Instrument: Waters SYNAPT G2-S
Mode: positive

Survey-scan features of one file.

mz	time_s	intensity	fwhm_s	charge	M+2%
475.318	460	9.5e2	13	-	-
265.218	460	8.1e2	12	-	-
464.333	460	7.6e2	17	-	-
171.120	460	7.1e2	31	-	-
367.994	460	6.1e2	60	-	-
315.020	460	6.0e2	8	-	-
340.209	460	5.1e2	10	-	-
403.245	460	4.7e2	9	-	-
594.376	460	3.5e2	8	-	-
1130.775	461	1.2e3	7	-	-
1129.772	461	1.0e3	8	-	-
413.178	461	9.9e2	22	-	-
574.398	461	6.1e2	13	-	-
312.291	461	5.3e2	7	-	-
394.210	462	1.1e3	41	-	-
823.583	462	9.7e2	23	-	-
486.346	462	9.5e2	24	-	-
320.259	462	8.3e2	45	-	-
482.214	462	8.3e2	22	-	-
500.356	462	6.5e2	15	-	-
588.416	462	5.8e2	4	-	-
596.914	462	5.1e2	6	-	-
324.290	462	5.0e2	17	-	-
563.375	463	7.8e2	22	-	-
278.214	463	7.6e2	19	-	-
544.385	463	7.2e2	19	-	-
327.128	463	6.9e2	24	-	-
516.401	463	6.8e2	20	-	-
531.396	463	5.7e2	10	-	-
556.415	464	1.2e3	14	-	-
552.385	464	1.1e3	16	2	-
455.820	464	9.8e2	10	-	-
433.807	464	9.5e2	14	-	-
265.260	464	8.9e2	16	-	-
149.046	464	6.5e2	15	-	-
304.265	464	5.4e2	18	-	-
373.007	464	4.4e2	8	-	-
658.475	465	1.0e3	32	-	-
382.318	465	9.6e2	31	-	-
508.359	465	9.3e2	14	2	-
